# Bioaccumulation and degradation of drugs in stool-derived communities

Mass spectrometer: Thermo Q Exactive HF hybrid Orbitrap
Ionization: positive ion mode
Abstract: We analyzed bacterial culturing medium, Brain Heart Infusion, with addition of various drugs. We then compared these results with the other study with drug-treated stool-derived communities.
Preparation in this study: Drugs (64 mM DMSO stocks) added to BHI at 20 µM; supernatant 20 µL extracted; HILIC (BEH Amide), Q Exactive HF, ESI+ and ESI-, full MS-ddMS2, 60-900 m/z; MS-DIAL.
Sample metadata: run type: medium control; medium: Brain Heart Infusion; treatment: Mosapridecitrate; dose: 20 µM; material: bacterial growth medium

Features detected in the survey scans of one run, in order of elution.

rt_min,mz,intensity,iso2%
0.92,379.107,8.5e5,-
0.92,103.131,7.0e5,-
0.92,539.180,6.1e5,-
0.92,487.259,4.8e5,-
0.92,310.148,3.5e5,-
0.92,485.260,3.4e5,-
0.93,238.134,1.7e6,-
0.93,223.181,5.8e5,-
0.93,216.077,5.0e5,-
0.93,266.052,4.5e5,-
0.93,207.113,3.6e5,-
0.93,389.101,3.5e5,-
0.93,210.115,1.4e6,-
0.93,201.991,1.1e6,-
0.93,199.087,7.0e5,-
0.93,209.118,3.8e5,-
0.94,215.070,8.3e5,-
0.94,144.081,4.9e5,-
0.94,193.088,4.0e5,-
0.95,261.127,4.5e6,-
0.95,204.087,4.0e6,-
0.95,294.118,3.5e6,-
0.95,116.071,3.4e6,-
0.95,182.081,3.0e6,-
0.95,209.165,1.7e6,-
0.95,226.127,1.6e6,-
0.95,238.119,1.1e6,-
0.95,163.087,8.4e5,-
0.95,328.177,8.3e5,-
0.95,200.139,5.7e5,-
0.95,175.123,4.9e5,-
0.95,516.164,4.8e5,-
0.95,337.096,4.3e5,-
0.95,148.097,3.4e5,-
0.95,331.915,3.4e5,-
0.95,469.227,3.3e5,-
0.95,158.118,1.1e6,-
0.95,164.071,4.8e5,-
0.96,204.123,3.9e6,-
0.96,315.064,1.2e6,-
0.96,200.092,1.2e6,-
0.96,202.107,8.9e5,-
0.96,192.088,8.2e5,-
0.96,129.066,7.8e5,-
0.96,483.243,5.8e5,-
0.96,270.095,5.1e5,-
0.96,274.012,3.8e5,-
0.97,226.069,2.0e6,-
0.97,265.001,1.2e6,-
0.97,258.074,7.8e5,-
0.97,493.148,5.8e5,-
0.97,162.076,4.8e5,-
0.97,485.277,5.0e5,-
0.98,190.107,2.7e6,-
0.98,515.180,1.1e6,-
0.98,223.144,5.8e5,-
0.98,233.059,5.4e5,-
0.98,79.009,5.4e5,-
0.98,369.165,3.6e5,-
0.99,280.106,2.0e6,-
0.99,300.192,1.5e6,-
0.99,505.275,9.9e5,-
0.99,151.042,8.6e5,-
0.99,133.032,8.2e5,-
0.99,60.537,7.7e5,-
0.99,144.102,7.3e5,-
0.99,283.109,6.7e5,-
0.99,483.293,5.8e5,-
0.99,265.118,5.7e5,-
0.99,306.027,4.4e5,-
0.99,313.176,3.7e5,-
0.99,226.107,3.6e5,-
0.99,85.040,1.3e6,-
0.99,414.096,1.1e6,-
0.99,205.064,1.1e6,-
0.99,287.208,1.1e6,-
0.99,371.054,7.6e5,-
0.99,413.112,7.0e5,-
0.99,100.040,5.7e5,-
0.99,250.967,3.6e5,-
1.00,129.102,2.2e6,-
1.00,249.124,8.5e5,-
1.00,144.066,7.7e5,-
1.00,455.123,5.5e5,-
1.00,60.538,5.5e5,-
1.00,470.170,5.2e5,-
1.01,356.218,3.9e6,-
1.01,213.980,3.3e6,-
1.01,197.129,2.9e6,-
1.01,433.242,2.5e6,-
1.01,154.990,2.1e6,-
1.01,269.150,9.2e5,-
1.01,386.065,9.0e5,-
1.01,456.318,8.6e5,-
1.01,291.994,8.4e5,-
1.01,174.076,6.7e5,-
1.01,449.216,6.4e5,-
1.01,345.038,6.0e5,-
1.01,378.201,6.0e5,-
1.01,154.159,5.8e5,-
1.01,273.017,5.0e5,-
1.01,107.061,4.9e5,-
1.01,268.118,4.7e5,-
1.01,164.074,4.6e5,-
1.01,347.054,3.5e5,-
1.01,210.168,3.3e5,-
1.01,169.080,2.6e6,-
1.01,140.071,2.2e6,-
1.01,257.150,2.2e6,-
1.01,357.038,2.1e6,-
1.01,231.134,1.7e6,-
1.01,398.065,1.5e6,-
1.01,231.990,1.1e6,-
1.01,265.191,1.1e6,-
1.01,186.095,1.1e6,-
1.01,224.118,9.5e5,-
1.01,373.245,7.1e5,-
1.01,165.102,6.0e5,-
1.01,173.092,5.9e5,-
1.01,223.108,5.1e5,-
1.01,144.138,4.3e5,-
1.01,305.150,4.0e5,-
1.01,253.011,4.0e5,-
1.02,81.017,3.6e6,-
1.03,79.035,4.9e5,-
1.03,352.185,1.8e6,-
1.03,298.116,1.3e6,-
1.03,368.159,5.0e5,-
1.03,299.160,4.6e5,-
1.03,243.113,4.5e5,-
1.03,161.092,3.6e5,-
1.03,372.064,3.3e5,-
1.04,245.150,2.1e6,-
1.04,212.128,7.4e5,-
1.04,216.143,5.5e5,-
1.05,139.050,1.3e6,-
1.05,184.097,1.1e6,-
1.05,345.166,9.7e5,-
1.05,289.176,7.8e5,-
1.05,188.092,7.4e5,-
1.05,217.118,7.1e5,-
1.05,274.176,6.3e5,-
1.05,277.086,3.8e5,-
1.05,217.134,3.6e5,-
1.05,127.087,3.3e5,-
1.05,146.118,2.2e6,-
1.05,449.237,2.0e6,-
1.05,277.119,1.6e6,-
1.05,236.101,9.0e5,-
1.05,228.087,6.5e5,-
1.05,465.107,6.4e5,-
1.05,154.050,4.5e5,-
1.05,205.097,4.5e5,-
1.05,198.076,3.9e5,-
1.05,465.212,3.5e5,-
1.06,215.139,4.6e6,-
1.06,110.020,3.6e6,-
1.06,197.092,3.4e6,-
1.06,128.107,1.0e6,-
1.06,522.165,5.5e5,-
1.06,241.118,4.2e5,-
1.06,429.261,3.9e5,-
1.07,322.049,4.0e6,7
1.07,363.075,8.3e5,-
1.07,222.080,4.9e5,-
1.07,281.022,4.2e5,-
1.07,648.328,4.0e5,-
1.07,359.036,3.4e5,-
1.07,453.198,3.4e6,-
1.07,507.118,1.6e6,-
1.07,440.215,1.5e6,-
1.07,229.064,8.3e5,-
1.07,158.129,6.7e5,-
1.07,473.261,5.0e5,-
1.07,365.076,3.3e5,-
1.08,541.105,6.7e5,-
1.08,283.129,5.7e5,-
1.08,296.159,3.4e5,-
1.09,163.123,3.3e6,-
1.09,90.055,1.8e6,-
1.09,249.085,1.4e6,-
1.09,268.073,5.5e5,-
1.09,364.185,4.9e5,-
1.09,261.091,3.2e6,-
1.09,229.133,3.1e6,-
1.09,186.124,2.0e6,-
1.09,356.036,6.7e5,-
1.09,199.127,4.0e5,-
1.09,185.071,4.0e5,-
1.10,214.108,6.4e5,-
1.11,138.091,9.2e5,-
1.11,196.153,7.3e5,-
1.11,509.134,6.6e5,-
1.11,240.134,6.1e5,-
1.11,198.088,5.3e5,-
1.11,438.199,2.2e6,-
1.11,460.181,7.8e5,-
1.11,492.118,7.7e5,-
1.11,526.106,6.4e5,-
1.11,79.009,4.0e5,-
1.12,198.124,3.9e6,-
1.12,234.085,3.8e6,-
1.12,258.134,7.2e5,-
1.12,232.083,7.2e5,-
1.12,281.107,4.4e5,-
1.12,371.229,3.6e5,-
1.13,123.092,2.4e6,-
1.13,176.092,1.3e6,-
1.13,233.113,8.7e5,-
1.13,279.083,4.3e5,-
1.14,152.071,1.6e6,-
1.14,193.059,1.2e6,-
1.14,105.066,7.3e5,-
1.14,404.154,4.5e5,-
1.14,250.059,4.0e5,-
1.14,365.091,3.7e5,-
1.14,245.111,3.7e5,-
1.14,374.229,3.7e5,-
1.14,247.111,3.1e6,-
1.14,153.066,2.6e6,-
1.14,227.122,2.1e6,-
1.14,324.064,1.3e6,-
1.14,116.107,9.9e5,-
1.14,181.080,8.9e5,-
1.14,84.045,7.4e5,-
1.14,190.098,4.0e5,-
1.14,355.187,3.3e5,-
1.15,253.118,1.1e6,-
1.15,213.100,9.2e5,-
1.15,494.135,6.1e5,-
1.15,230.122,5.9e5,-
1.15,264.075,4.0e5,-
1.16,136.043,5.6e5,-
1.16,173.108,3.6e5,-
1.16,248.101,2.1e6,-
1.16,477.118,7.7e5,-
1.16,72.045,5.2e5,-
1.16,353.054,3.5e5,-
1.17,129.066,1.5e6,-
1.17,307.049,1.1e6,-
1.17,213.087,9.4e5,-
1.17,299.120,7.7e5,-
1.17,251.176,7.5e5,-
1.17,269.093,3.9e5,-
1.18,267.078,3.8e6,5
1.18,86.097,3.7e6,-
1.18,166.098,3.4e6,-
1.18,215.118,2.1e6,-
1.18,90.055,2.0e6,-
1.18,100.040,1.6e6,-
1.18,312.028,1.3e6,-
1.18,283.052,1.1e6,-
1.18,423.199,9.6e5,-
1.18,271.177,5.7e5,-
1.18,245.081,5.4e5,-
1.18,445.181,4.7e5,-
1.18,328.916,4.6e5,-
1.18,487.231,4.4e5,-
1.18,117.066,4.1e5,-
1.18,289.155,4.0e5,-
1.18,456.192,3.8e5,-
1.18,137.101,3.5e5,-
1.18,89.116,4.0e5,-
1.19,100.076,2.2e6,-
1.19,138.105,3.6e5,-
1.20,298.116,4.2e6,-
1.20,293.113,2.7e6,-
1.20,250.116,9.4e5,-
1.20,61.273,7.0e5,-
1.20,303.149,5.9e5,-
1.20,509.212,4.5e5,-
1.20,207.149,3.5e5,-
1.20,553.299,3.4e5,-
1.20,167.101,3.4e5,-
1.20,542.205,3.3e5,-
1.20,263.124,1.8e6,-
1.20,260.106,1.6e6,-
1.20,311.074,8.2e5,-
1.20,207.124,6.6e5,-
1.20,61.274,4.4e5,-
1.20,281.186,4.2e5,-
1.20,209.129,4.0e5,-
1.20,227.085,3.5e5,-
1.21,86.097,3.7e6,-
1.21,156.113,1.1e6,-
1.21,295.111,6.7e5,-
1.21,206.056,6.6e5,-
1.21,376.059,5.0e5,-
1.21,112.095,3.4e5,-
1.22,214.134,8.3e5,-
1.22,222.087,7.6e5,-
1.22,323.112,3.9e5,-
1.22,284.103,3.3e5,-
1.23,111.092,4.4e6,-
1.23,139.123,1.2e6,-
1.23,321.192,1.0e6,-
1.23,231.080,6.0e5,-
1.23,278.141,5.5e5,-
1.23,182.093,3.9e5,-
1.24,259.108,4.7e6,-
1.24,177.139,6.4e5,-
1.24,278.187,5.0e5,-
1.24,573.244,4.2e5,-
1.24,333.202,3.5e5,-
1.24,235.108,3.4e5,-
1.25,211.108,2.0e6,-
1.25,314.090,9.2e5,-
1.25,338.342,5.2e5,-
1.25,69.033,4.8e5,-
1.25,69.034,3.6e5,-
1.26,120.081,2.4e6,-
1.27,156.066,3.6e5,-
1.27,169.058,1.9e6,-
1.27,150.058,5.8e5,-
1.27,148.080,5.4e5,-
1.27,242.022,4.4e5,-
1.28,301.130,4.5e6,-
1.28,166.086,3.8e6,-
1.28,86.097,3.5e6,-
1.28,230.102,1.8e6,-
1.28,127.039,1.7e6,-
1.28,239.139,8.7e5,-
1.28,184.116,7.5e5,-
1.28,146.081,4.7e5,-
1.28,210.124,3.6e5,-
1.28,160.097,3.4e5,-
1.29,446.196,1.7e6,-
1.29,316.187,1.5e6,-
1.29,343.206,7.9e5,-
1.29,259.129,6.3e5,-
1.29,158.154,5.8e5,-
1.29,260.112,5.2e5,-
1.29,110.020,2.0e6,-
1.29,140.053,4.5e5,-
1.30,263.107,4.5e5,-
1.31,342.203,4.5e6,-
1.31,241.155,2.3e6,-
1.31,223.144,1.6e6,-
1.31,195.113,1.3e6,-
1.31,227.011,5.6e5,-
1.31,144.066,5.3e5,-
1.31,338.169,4.4e5,-
1.31,344.054,3.9e5,-
1.31,233.129,3.4e5,-
1.31,159.077,3.3e5,-
1.31,167.064,3.6e5,-
1.33,224.092,6.5e5,-
1.33,181.134,1.7e6,-
1.33,251.103,8.0e5,-
1.33,168.048,4.2e5,-
1.33,170.154,3.3e5,-
1.34,159.092,5.6e5,-
1.34,102.055,4.3e5,-
1.36,86.097,4.2e6,-
1.36,201.102,2.0e6,-
1.36,201.124,1.7e6,-
1.36,115.087,8.7e5,-
1.36,119.090,4.5e5,-
1.36,223.108,3.8e5,-
1.37,161.092,3.1e6,-
1.37,190.108,1.6e6,-
1.37,197.092,1.3e6,-
1.37,286.176,4.3e5,-
1.38,252.109,4.6e6,-
1.38,111.056,1.2e6,-
1.38,125.108,9.8e5,-
1.38,397.245,8.8e5,-
1.38,171.085,7.1e5,-
1.38,180.088,6.7e5,-
1.38,257.114,5.2e5,-
1.38,292.118,3.9e5,-
1.38,169.134,9.0e5,-
1.38,136.062,9.0e5,-
1.38,249.085,8.1e5,-
1.38,184.097,8.0e5,-
1.38,430.267,6.7e5,-
1.38,414.243,4.8e5,-
1.38,253.191,4.4e5,-
1.38,273.160,4.4e5,-
1.38,218.154,4.3e5,-
1.38,268.145,4.1e5,-
1.38,453.271,4.0e5,-
1.39,507.118,7.6e5,-
1.39,172.097,6.6e5,-
1.39,143.082,4.3e5,-
1.39,126.075,3.3e5,-
1.40,322.049,1.5e6,-
1.40,492.118,9.2e5,-
1.40,153.066,3.6e5,-
1.41,316.129,1.5e6,-
1.41,250.059,6.8e5,-
1.42,246.113,1.2e6,-
1.42,390.202,5.3e5,-
1.42,254.103,4.8e5,-
1.42,193.134,8.8e5,-
1.42,213.100,7.1e5,-
1.43,235.088,5.3e5,-
1.44,159.085,2.5e6,-
1.44,215.103,1.8e6,-
1.44,435.222,1.5e6,-
